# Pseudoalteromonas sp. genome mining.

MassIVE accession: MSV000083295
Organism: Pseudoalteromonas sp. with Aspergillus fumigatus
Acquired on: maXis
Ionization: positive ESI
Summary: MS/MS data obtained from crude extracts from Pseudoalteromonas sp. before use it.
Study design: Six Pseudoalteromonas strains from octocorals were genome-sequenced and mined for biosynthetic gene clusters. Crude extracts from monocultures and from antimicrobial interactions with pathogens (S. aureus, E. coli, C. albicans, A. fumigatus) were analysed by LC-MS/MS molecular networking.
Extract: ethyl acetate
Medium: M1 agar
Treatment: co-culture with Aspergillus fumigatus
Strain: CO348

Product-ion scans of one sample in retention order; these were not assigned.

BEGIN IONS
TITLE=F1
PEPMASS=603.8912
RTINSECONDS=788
102.0667 95
117.0901 34
154.0603 30
157.1214 52
206.1361 35
249.0696 30
353.2629 38
371.2472 37
372.2515 30
380.2619 45
398.2662 50
411.2803 46
429.2861 31
469.2915 30
511.4273 35
563.3141 32
601.4573 100
601.5186 29
END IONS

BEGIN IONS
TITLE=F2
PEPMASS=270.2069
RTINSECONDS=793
98.0596 11
100.0755 5
112.0730 4
140.1059 23
167.1170 30
168.1010 36
169.0865 8
169.1031 8
207.1470 22
208.1515 7
225.1574 100
226.1445 28
227.1614 6
END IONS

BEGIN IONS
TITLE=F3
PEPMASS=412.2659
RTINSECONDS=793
123.1130 73
154.9947 77
173.0693 59
176.0615 48
189.0557 79
220.1762 63
240.9570 52
281.1087 86
296.0815 46
299.1382 48
322.2734 48
347.1819 46
353.2157 49
355.1665 60
371.2336 52
395.3703 63
409.2544 100
END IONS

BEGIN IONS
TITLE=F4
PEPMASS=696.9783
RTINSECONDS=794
117.0895 52
175.1319 100
233.1683 28
244.1631 52
291.2156 34
311.2916 38
371.2431 33
438.2941 25
447.3040 45
496.3304 26
505.3231 39
525.3481 32
563.3768 50
572.7161 25
612.9109 30
621.4197 29
679.4551 32
695.4490 31
END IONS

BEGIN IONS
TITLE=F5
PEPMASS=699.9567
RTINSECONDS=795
117.0884 55
175.1340 39
223.0594 25
233.1724 41
311.2968 28
355.0686 25
357.0791 19
371.1043 19
429.1089 23
554.3778 21
633.4265 23
685.4600 24
685.9525 21
696.7074 100
696.9803 55
697.3323 23
697.4686 21
698.4531 36
END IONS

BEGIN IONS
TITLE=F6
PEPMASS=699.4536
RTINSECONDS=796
117.0891 45
168.1167 29
175.1293 100
233.1710 51
244.1698 38
267.1710 36
311.2867 75
355.0613 82
359.0183 29
445.1073 36
455.2970 37
679.4518 50
696.4269 45
696.7101 74
696.9602 59
697.2205 61
697.3262 50
697.4492 33
END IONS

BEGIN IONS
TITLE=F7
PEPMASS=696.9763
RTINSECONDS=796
117.0894 100
175.1297 78
186.1185 29
215.1443 83
221.1330 29
233.1683 54
244.1603 30
311.2875 36
313.1917 30
331.2097 41
351.2419 28
380.7507 28
409.2650 40
496.3271 29
505.3334 42
555.3747 31
564.3667 33
679.4756 28
END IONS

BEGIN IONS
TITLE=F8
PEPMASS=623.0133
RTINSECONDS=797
125.9878 9
204.9720 9
289.9989 7
329.9508 10
331.9541 13
354.9362 7
373.9660 7
393.9668 22
413.9727 12
415.9688 30
435.9688 7
455.9838 8
475.9997 22
477.9892 33
540.0049 100
541.0023 16
558.0143 27
559.0007 7
END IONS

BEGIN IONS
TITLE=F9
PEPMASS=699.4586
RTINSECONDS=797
157.1215 67
175.1309 52
233.1762 100
255.1423 40
291.2076 64
355.0684 48
389.2436 48
429.0806 41
563.3783 38
670.4401 38
679.4702 45
681.4697 37
696.4870 66
696.7047 54
696.9575 100
697.2031 59
697.3304 80
697.4547 43
END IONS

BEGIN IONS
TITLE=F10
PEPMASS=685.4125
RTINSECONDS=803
124.0772 64
125.0790 47
177.1056 34
295.2419 32
389.2485 34
389.2709 35
409.2540 44
440.6836 35
447.2955 54
496.3226 37
506.3381 32
525.3629 47
554.3763 33
563.3786 34
682.2766 100
682.4622 41
682.7968 30
683.4816 56
END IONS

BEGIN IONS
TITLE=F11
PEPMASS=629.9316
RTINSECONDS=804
115.0705 14
140.0999 15
157.1199 100
175.1306 15
186.1143 14
215.1358 17
223.0562 20
225.0609 16
268.0001 15
286.0080 20
355.0685 41
360.0196 15
371.0939 25
371.2411 20
389.1900 14
417.3000 15
429.2737 15
487.3191 18
END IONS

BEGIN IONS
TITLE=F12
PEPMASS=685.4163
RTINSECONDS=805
133.0841 57
165.1305 68
169.0804 49
224.7945 51
225.0413 56
371.7596 53
441.2779 52
467.3008 57
496.2657 100
496.3329 68
505.3315 65
551.3365 51
563.3791 55
583.8939 55
641.9323 52
674.4468 51
679.4838 79
683.5187 57
END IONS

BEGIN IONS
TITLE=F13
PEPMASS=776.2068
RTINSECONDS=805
167.0532 7
223.0608 30
225.0407 11
266.9954 18
281.0500 21
285.0070 18
299.0610 40
300.0599 10
341.0170 16
355.0687 100
356.0678 26
357.0659 13
359.0277 23
360.0303 7
371.1006 22
372.1002 8
429.0904 17
430.0865 9
END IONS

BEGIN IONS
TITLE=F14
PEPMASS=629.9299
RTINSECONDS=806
157.1187 100
158.1198 20
175.1271 28
215.1595 38
223.0628 48
273.2062 22
323.2892 22
353.2265 20
355.0642 43
356.0747 22
371.0940 25
371.2497 23
372.2398 21
429.2733 30
430.0741 32
448.2982 21
487.3182 30
545.3680 28
END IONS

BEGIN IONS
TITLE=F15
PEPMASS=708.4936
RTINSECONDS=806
168.1067 9
192.1168 9
197.0849 10
439.1982 27
467.3076 9
495.2654 59
496.2677 28
496.3232 10
551.3302 100
552.3220 18
606.4141 10
607.3836 79
608.4042 28
611.4219 10
663.4571 65
664.4634 27
706.4866 14
708.5017 26
END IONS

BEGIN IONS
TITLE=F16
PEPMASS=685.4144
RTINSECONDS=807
102.0660 70
173.1109 45
197.1161 49
225.0310 45
438.2882 65
447.3102 54
495.2660 56
496.2564 55
497.2665 100
497.3170 43
525.3604 59
552.3363 61
553.3217 79
583.3799 46
608.3918 90
609.4254 58
621.4338 53
683.4680 67
END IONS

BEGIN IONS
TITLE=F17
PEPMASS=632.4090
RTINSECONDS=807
131.0900 11
157.1198 100
191.1454 10
216.1662 10
243.2077 10
278.1730 10
307.1541 9
353.2351 12
355.0704 15
372.2408 12
545.3517 16
563.3621 10
591.2980 10
599.4646 18
617.5242 12
620.1865 12
629.4453 11
630.4599 13
END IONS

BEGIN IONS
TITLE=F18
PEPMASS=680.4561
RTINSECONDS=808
383.1354 5
384.1421 4
439.2021 33
440.2025 9
495.2621 85
496.2668 24
497.2622 8
551.3294 100
552.3301 27
553.3242 5
607.3896 70
608.3999 22
609.4037 8
663.4494 40
664.4554 19
680.4525 5
END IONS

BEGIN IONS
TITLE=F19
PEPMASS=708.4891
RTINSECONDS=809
124.0820 12
389.2450 7
439.2040 18
440.2043 13
447.2920 9
495.2683 98
496.2695 35
497.2733 13
551.3301 84
552.3284 26
564.3844 8
607.3906 100
608.3920 35
663.4525 73
664.4589 42
665.4577 11
705.4864 10
706.4669 11
END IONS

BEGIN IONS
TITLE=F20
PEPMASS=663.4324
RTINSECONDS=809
383.1404 9
439.2019 37
440.2051 19
495.2658 100
496.2633 24
497.2718 5
551.3278 73
552.3364 17
553.3312 5
607.3829 23
608.3910 16
661.4307 7
END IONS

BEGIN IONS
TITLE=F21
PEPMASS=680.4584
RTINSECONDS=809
186.1161 6
383.1409 5
439.2041 25
495.2648 77
496.2664 33
497.2704 9
551.3265 100
552.3295 27
553.3314 9
607.3899 83
608.3951 30
609.3976 4
663.4531 49
664.4555 31
665.4671 6
677.4169 5
END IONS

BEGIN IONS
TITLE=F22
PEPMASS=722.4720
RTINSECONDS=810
495.2642 44
496.2682 18
525.3522 5
551.3254 46
552.3314 23
607.3912 34
608.3912 17
663.4523 22
664.4571 19
665.4663 4
685.4346 100
686.4440 6
END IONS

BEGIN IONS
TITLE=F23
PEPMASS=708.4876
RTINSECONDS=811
117.0885 10
259.1447 7
439.2070 12
440.1957 10
495.2651 100
496.2673 23
551.3306 91
552.3325 21
553.3286 8
554.3687 8
607.3901 95
608.3912 35
609.3925 8
663.4521 62
664.4579 27
665.4575 15
679.4521 6
705.5149 8
END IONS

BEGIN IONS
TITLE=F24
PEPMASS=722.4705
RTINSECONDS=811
389.2561 4
439.2027 7
495.2613 46
496.2720 12
551.3270 45
552.3309 11
607.3873 44
608.3911 14
663.4528 25
664.4525 8
685.4362 100
718.9790 5
719.2321 4
END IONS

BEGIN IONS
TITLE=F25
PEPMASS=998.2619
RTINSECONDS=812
223.0622 15
239.0891 9
281.0533 13
285.0094 15
297.0854 14
299.0602 30
341.0186 18
355.0694 100
356.0698 30
357.0641 28
359.0284 35
371.0981 63
372.0975 14
373.1006 20
429.0900 41
430.0912 8
431.0853 15
445.1206 26
END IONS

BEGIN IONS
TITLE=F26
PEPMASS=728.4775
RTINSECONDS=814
117.0931 6
186.1237 5
233.1721 8
313.1989 4
685.4342 100
686.4397 61
687.4445 20
END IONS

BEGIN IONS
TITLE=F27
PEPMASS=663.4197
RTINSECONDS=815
117.0929 10
157.1025 12
353.2250 12
409.1999 100
410.1999 18
430.2718 10
439.2131 17
440.1949 18
487.3333 10
495.2620 54
496.2668 10
505.3368 15
551.3241 22
583.4009 10
607.3907 18
660.4456 11
661.4006 12
663.4238 89
END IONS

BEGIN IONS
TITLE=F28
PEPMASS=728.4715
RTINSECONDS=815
107.0567 6
117.0901 9
158.1008 6
175.1302 17
176.1338 8
189.1631 6
197.0800 6
351.2227 8
571.3677 6
583.8964 7
685.4352 100
686.4454 57
687.4402 8
725.4954 9
726.1636 6
726.3596 7
726.4545 6
726.5814 7
END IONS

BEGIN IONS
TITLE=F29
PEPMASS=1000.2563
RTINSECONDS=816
223.0639 15
225.0395 10
281.0510 10
285.0067 18
299.0621 27
341.0174 16
355.0685 100
356.0648 19
357.0669 25
359.0279 17
371.0964 40
372.1000 9
373.0926 7
415.0357 9
429.0827 17
430.0911 19
431.0861 15
445.1152 17
END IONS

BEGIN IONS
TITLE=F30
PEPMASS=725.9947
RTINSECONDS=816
117.0898 14
175.1326 12
202.1212 6
215.1354 7
233.1731 9
244.1634 9
248.1611 10
389.2612 12
409.2532 6
429.2726 9
438.2966 12
447.2969 6
495.2731 9
607.3912 7
679.4561 6
685.4341 100
686.4404 62
687.4498 7
END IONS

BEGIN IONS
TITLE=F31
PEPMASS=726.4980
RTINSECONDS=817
117.0880 26
160.1073 8
175.1278 8
186.1174 11
215.1457 21
233.1750 12
244.1502 11
255.1597 10
291.2183 24
389.2447 11
487.3194 8
554.3664 16
641.4330 8
679.4582 13
685.4355 100
686.4327 45
687.4439 19
724.5491 8
END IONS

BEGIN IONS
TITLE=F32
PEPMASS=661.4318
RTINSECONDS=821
157.1226 41
175.1161 33
177.1057 37
225.1434 40
371.2344 35
551.3300 61
583.3907 33
603.0596 38
607.3923 53
635.1022 34
640.5451 33
640.7622 33
641.4359 64
658.3666 39
658.4869 51
659.4243 100
659.4695 83
659.5402 41
END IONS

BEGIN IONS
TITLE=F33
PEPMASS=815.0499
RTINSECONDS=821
115.1088 17
173.1504 22
185.1342 23
214.1485 17
231.1949 16
233.1707 12
273.1794 11
347.2783 15
513.0349 11
737.5190 11
796.5291 11
811.5130 26
811.5908 13
812.0812 15
812.5204 17
812.8116 12
813.0682 13
813.5263 100
END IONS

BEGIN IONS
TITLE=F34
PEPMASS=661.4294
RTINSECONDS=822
114.9494 49
159.1338 54
215.1554 68
232.9800 46
302.6898 48
329.1714 45
409.2012 71
409.7477 49
409.7738 44
447.3016 45
525.3527 57
551.3304 77
552.3385 100
583.8943 70
601.2515 59
607.3707 42
659.4478 65
659.5176 67
END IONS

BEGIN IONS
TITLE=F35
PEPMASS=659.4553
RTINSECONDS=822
100.0722 31
153.1009 39
157.1174 50
160.0812 32
177.1151 28
207.0706 28
217.1252 32
223.1370 38
233.1729 70
341.3067 25
357.9019 50
429.2791 50
454.9945 43
467.3810 27
495.3324 37
583.3945 26
603.4188 33
657.4965 100
END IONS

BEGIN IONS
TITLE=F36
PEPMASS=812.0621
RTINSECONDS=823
115.1098 58
173.1534 77
175.1294 52
185.1313 24
197.0751 25
197.1254 22
214.1492 22
231.1927 31
233.1686 27
409.2622 37
485.3511 33
487.3215 32
492.3194 23
505.3271 27
526.0294 25
532.3353 22
791.5401 26
809.6153 100
END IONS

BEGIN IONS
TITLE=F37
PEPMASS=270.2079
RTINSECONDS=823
98.0586 6
112.0765 7
123.0745 4
126.0907 4
140.1034 23
167.1140 9
168.0981 36
169.0826 11
207.1446 16
225.1589 100
226.1505 22
227.1463 6
END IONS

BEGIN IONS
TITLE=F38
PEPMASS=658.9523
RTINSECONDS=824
117.0870 18
157.1211 100
161.0879 23
197.0906 18
215.1504 29
266.1907 19
273.2014 34
293.1942 28
295.2549 26
331.2502 26
371.7440 19
386.2280 22
396.9196 23
525.2468 26
604.4698 26
619.4813 59
621.5192 19
630.6788 24
END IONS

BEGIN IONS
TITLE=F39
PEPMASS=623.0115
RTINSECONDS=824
120.0954 11
289.9464 14
332.9449 11
351.9721 20
393.9586 21
413.9661 34
415.9673 15
455.9890 25
475.9844 28
477.9882 54
540.0129 100
540.9967 21
558.0140 31
559.0248 14
574.3577 16
619.3655 14
621.4021 11
621.4857 16
END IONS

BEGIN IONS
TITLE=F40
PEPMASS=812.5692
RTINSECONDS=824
115.1035 30
116.0878 28
173.1550 69
175.1271 47
231.1942 41
259.1608 24
287.1927 25
311.2243 25
427.2797 28
429.2756 23
525.3442 31
543.0131 23
619.5127 26
729.5114 22
809.2827 28
809.6133 100
810.6124 46
812.5576 43
END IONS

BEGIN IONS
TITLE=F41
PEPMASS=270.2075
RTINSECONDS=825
98.0589 10
122.0943 4
126.0906 8
140.1037 15
167.1158 16
168.0986 37
169.0821 14
207.1473 16
224.1226 7
225.1575 100
226.1435 29
227.1466 5
227.1661 5
230.1401 7
END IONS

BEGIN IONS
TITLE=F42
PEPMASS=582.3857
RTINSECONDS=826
117.0851 64
149.1288 89
237.1694 68
283.0790 62
297.2531 64
333.2102 67
341.0107 63
341.1908 69
369.2743 85
429.3027 67
524.1512 66
524.2578 100
539.1628 73
563.3682 75
579.2899 63
579.3320 77
END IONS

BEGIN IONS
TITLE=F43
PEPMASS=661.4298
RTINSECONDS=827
102.0661 19
157.1209 100
159.1316 21
177.0879 21
177.1071 38
215.1615 18
235.1561 18
264.1777 19
275.1415 19
331.2470 22
409.3010 20
411.2723 28
483.3050 20
487.3307 19
495.3248 18
607.3853 20
612.8940 21
659.4068 21
END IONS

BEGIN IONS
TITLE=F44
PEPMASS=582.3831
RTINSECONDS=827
173.1488 56
183.1144 70
185.0962 63
201.1076 58
215.1283 49
225.1086 50
264.2152 48
273.1930 74
280.2053 55
285.0030 75
291.1873 86
311.1558 46
323.2450 46
521.4031 45
523.2587 100
539.3008 48
558.3060 71
579.2403 46
END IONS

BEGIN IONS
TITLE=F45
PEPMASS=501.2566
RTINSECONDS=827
206.0386 96
228.0244 57
233.0509 48
243.1094 57
379.1400 45
442.2697 52
453.3330 44
457.2410 45
457.2764 48
473.2729 66
483.2700 64
498.3671 48
499.2556 100
END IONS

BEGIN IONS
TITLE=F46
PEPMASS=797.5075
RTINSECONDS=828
115.1056 8
163.1046 9
188.1124 8
289.6833 9
351.2299 12
355.2760 8
409.2664 8
496.3224 10
497.3290 8
505.3272 11
737.5211 8
746.0172 8
780.5186 9
794.4982 17
794.7783 11
795.0260 20
795.3500 8
795.5233 100
END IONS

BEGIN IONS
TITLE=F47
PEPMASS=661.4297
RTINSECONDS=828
102.1270 48
157.1195 100
177.1068 36
197.1127 34
215.1580 60
232.1769 39
235.1644 37
271.1986 34
272.0992 35
349.1568 43
411.2770 34
429.2808 49
503.3249 48
551.3223 57
640.9064 39
644.7458 35
658.4965 47
659.4349 92
END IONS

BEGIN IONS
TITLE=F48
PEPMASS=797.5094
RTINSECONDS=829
109.0751 11
136.0841 9
153.1351 9
157.1087 10
175.1304 9
249.1163 8
351.0570 10
496.3344 9
621.4142 11
641.4312 9
737.5140 10
793.4804 10
794.5078 18
794.7708 11
795.0298 19
795.2925 15
795.3408 25
795.5130 100
END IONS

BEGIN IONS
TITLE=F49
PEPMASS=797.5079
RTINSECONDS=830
124.0765 10
136.0825 8
174.1561 8
197.0769 10
235.0931 10
293.1611 9
410.2696 8
555.3884 8
597.9332 8
763.5391 12
783.5600 8
793.4987 8
794.5568 12
794.7922 14
795.0258 15
795.3184 12
795.3567 15
795.5232 100
END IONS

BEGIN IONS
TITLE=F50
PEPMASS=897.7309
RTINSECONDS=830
131.0729 21
173.1231 22
175.1085 21
183.1069 32
319.2160 48
445.2868 22
641.5070 22
664.4680 21
752.4894 21
773.2726 29
799.9114 22
814.5682 27
847.9597 27
876.9017 30
894.1132 23
895.3152 23
895.3962 34
895.7310 100
END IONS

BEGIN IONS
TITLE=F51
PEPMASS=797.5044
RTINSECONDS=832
115.0761 11
169.0960 12
202.1826 10
253.2064 11
327.1552 11
395.2835 10
409.2042 15
409.2665 14
467.8063 13
503.3120 11
612.4174 16
647.3298 10
773.0402 11
783.7791 11
793.4846 12
794.4965 17
795.3319 16
795.5158 100
END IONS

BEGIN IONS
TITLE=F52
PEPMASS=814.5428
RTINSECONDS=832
111.0446 31
173.1499 100
175.1265 38
214.1528 50
233.1723 34
235.1520 45
293.1855 31
309.6996 32
311.2101 41
331.2022 34
389.2539 32
429.2770 46
495.8059 33
670.4619 33
811.5102 56
812.0947 56
812.5187 36
812.5726 36
END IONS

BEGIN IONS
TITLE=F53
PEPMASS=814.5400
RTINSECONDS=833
115.1073 54
117.0876 33
173.1488 100
174.1551 30
185.1314 46
203.1276 43
255.1542 27
289.2256 23
313.1942 37
458.8034 24
561.3939 26
773.0344 24
797.5566 24
811.5295 37
812.0608 53
812.3062 34
812.5294 40
812.7856 28
END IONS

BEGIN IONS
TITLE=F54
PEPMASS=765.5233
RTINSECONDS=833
102.1240 71
124.0795 57
360.0631 38
408.2696 44
409.2433 40
606.0560 44
612.4195 45
670.4586 37
750.5018 42
750.9724 39
762.5406 47
762.7695 47
762.9968 44
763.0696 39
763.2578 62
763.4520 50
763.5214 100
763.8720 52
END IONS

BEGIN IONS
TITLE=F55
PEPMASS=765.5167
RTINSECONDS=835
101.0677 53
102.1275 53
186.1266 56
313.1901 56
379.2268 42
461.2584 45
697.3271 49
707.9518 42
750.2495 43
750.7518 57
751.2543 56
761.7596 73
761.9927 41
762.2653 100
762.5068 59
762.7731 46
763.0257 60
763.5270 67
END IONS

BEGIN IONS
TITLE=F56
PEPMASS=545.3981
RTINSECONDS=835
104.9912 14
211.1448 10
219.0651 10
267.7315 15
291.1879 100
292.1958 25
298.7878 15
306.2275 10
457.2256 19
485.2688 10
500.2061 12
513.2877 9
527.2270 11
543.4701 13
END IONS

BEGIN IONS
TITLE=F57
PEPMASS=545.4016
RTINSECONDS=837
137.0404 5
153.0815 6
157.1010 6
211.0905 5
290.2011 6
291.1928 100
292.1998 19
302.2771 5
331.2059 5
362.9998 5
373.8152 6
542.9752 6
END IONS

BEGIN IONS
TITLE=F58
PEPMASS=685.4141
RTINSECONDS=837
159.1065 48
186.1219 61
188.1211 61
199.0936 39
202.1156 39
339.2268 38
351.2254 40
429.2717 38
487.3642 73
527.3265 61
533.0014 43
554.3640 67
592.2889 39
663.9391 46
682.2767 40
683.1071 48
683.4308 38
683.5079 100
END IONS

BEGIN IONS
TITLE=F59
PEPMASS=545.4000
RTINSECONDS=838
291.1907 100
292.1927 23
END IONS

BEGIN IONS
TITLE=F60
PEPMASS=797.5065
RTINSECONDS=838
215.1216 15
243.1378 12
351.7239 10
364.7519 10
448.2790 13
525.3489 10
545.4139 12
631.3702 12
641.4234 13
729.2280 11
783.7569 11
793.4932 27
794.3110 10
794.5153 38
794.7765 22
795.0369 13
795.3149 32
795.5152 100
END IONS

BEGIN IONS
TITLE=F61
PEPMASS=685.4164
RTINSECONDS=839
124.0788 33
301.2050 33
402.1772 38
410.2752 42
415.9250 60
525.3483 31
545.4199 43
567.3997 100
568.3920 66
568.5671 36
582.7208 32
668.1052 34
668.4444 44
669.9315 40
681.7050 30
683.4675 34
683.5368 30
683.6710 42
END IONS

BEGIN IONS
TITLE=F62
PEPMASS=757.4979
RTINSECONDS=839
117.0868 78
186.1218 49
197.0786 100
215.1736 57
230.1240 41
313.1939 46
468.3154 41
505.3285 66
525.3314 49
546.4246 41
567.3901 47
568.3948 79
589.4161 42
601.3902 41
740.2136 42
740.7484 86
754.4934 41
755.2623 62
END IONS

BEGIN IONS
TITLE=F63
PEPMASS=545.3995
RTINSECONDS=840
291.1911 100
292.1949 19
END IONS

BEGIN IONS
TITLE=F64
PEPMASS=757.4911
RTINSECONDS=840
117.0896 51
175.1288 53
233.1824 59
377.2467 55
496.3509 37
525.3626 43
554.3719 47
583.3880 36
583.8953 40
682.5634 33
711.2186 36
724.6301 34
728.7358 41
737.4935 32
740.2203 44
754.8401 33
755.5115 36
755.5598 100
END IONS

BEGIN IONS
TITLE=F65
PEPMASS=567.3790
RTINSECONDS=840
144.0736 6
203.0302 5
215.0718 8
251.0405 6
281.2889 13
282.2812 12
289.1431 6
299.1942 12
299.3142 8
309.3321 11
310.3136 7
313.1722 100
314.1711 21
315.1747 14
438.7952 8
441.1454 6
451.2743 6
565.3782 6
END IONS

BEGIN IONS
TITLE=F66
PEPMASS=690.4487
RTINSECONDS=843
99.0824 66
102.0641 54
115.0850 52
177.1086 63
215.1607 100
258.9412 51
380.7448 60
460.2755 55
486.3602 56
523.2368 56
537.2359 62
555.2499 57
621.4247 54
679.4501 64
686.1843 55
686.6385 53
686.7153 76
686.7956 95
END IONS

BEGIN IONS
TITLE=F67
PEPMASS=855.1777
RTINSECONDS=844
225.0434 48
268.9945 40
299.0648 34
344.9754 27
355.0718 43
356.0640 100
357.0599 64
359.0262 53
360.0273 33
361.0199 30
371.1033 46
438.2821 54
533.3496 34
851.5291 32
851.5812 29
852.5620 55
853.5867 37
853.6682 36
END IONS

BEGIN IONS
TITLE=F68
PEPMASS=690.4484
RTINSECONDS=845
157.0988 38
177.1128 78
216.9200 52
251.0263 65
293.1901 43
301.2083 42
429.2823 40
555.2476 46
668.4195 41
674.6761 40
679.4772 43
686.4287 58
686.4932 41
687.4440 100
687.6197 43
688.4165 49
688.4488 61
688.7762 90
END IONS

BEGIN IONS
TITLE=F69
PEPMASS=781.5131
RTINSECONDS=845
117.0897 10
225.1575 9
377.2448 15
380.7608 11
409.9276 10
525.2902 11
554.3694 16
670.4544 10
743.2306 9
750.7324 10
762.0001 16
763.5366 16
767.5069 10
777.5720 17
778.5675 25
779.2759 16
779.5222 100
779.7471 10
END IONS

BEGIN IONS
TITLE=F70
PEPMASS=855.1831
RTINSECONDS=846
216.9212 100
218.9218 52
224.0633 42
297.2760 44
300.0524 41
355.0689 80
357.0616 60
359.0270 46
371.0968 44
429.0839 40
523.2603 51
783.5715 45
835.1050 40
851.5453 56
852.5450 64
853.2464 42
853.5344 47
853.6097 52
END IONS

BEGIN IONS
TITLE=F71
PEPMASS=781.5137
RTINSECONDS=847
175.1318 18
216.9209 21
226.9527 13
227.0170 11
240.9630 13
251.0312 10
521.2521 11
605.3025 11
612.4135 12
722.2803 12
740.2726 11
750.7719 11
761.7752 12
763.5041 16
777.5833 42
778.5614 43
779.0117 17
779.5275 100
END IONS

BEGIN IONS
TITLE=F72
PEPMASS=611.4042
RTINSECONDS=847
112.0846 30
158.9652 55
216.9259 75
218.9269 34
226.9485 90
282.9723 26
284.9119 29
313.1750 27
336.9296 29
408.9958 27
483.1571 27
539.3953 28
540.2549 28
593.3320 27
608.6606 27
609.4087 100
609.5100 35
609.7567 40
END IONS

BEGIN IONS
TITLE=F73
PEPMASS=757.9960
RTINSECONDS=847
186.1246 32
197.0786 46
209.1102 34
216.9170 39
226.9523 77
352.8997 100
362.9265 39
376.9808 35
420.8836 80
435.2908 38
691.4498 39
691.5176 68
739.4796 31
739.9968 52
740.2380 35
743.4929 34
755.5184 31
755.8430 33
END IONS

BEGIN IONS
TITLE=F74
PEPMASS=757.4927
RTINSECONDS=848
197.0740 28
216.9168 76
226.9459 100
227.9516 28
233.1778 26
352.8982 83
409.2612 29
420.8820 75
488.8703 43
739.5153 34
739.7460 40
739.9853 51
740.2458 44
740.4894 31
740.9861 51
755.1899 34
755.4713 38
755.5087 30
END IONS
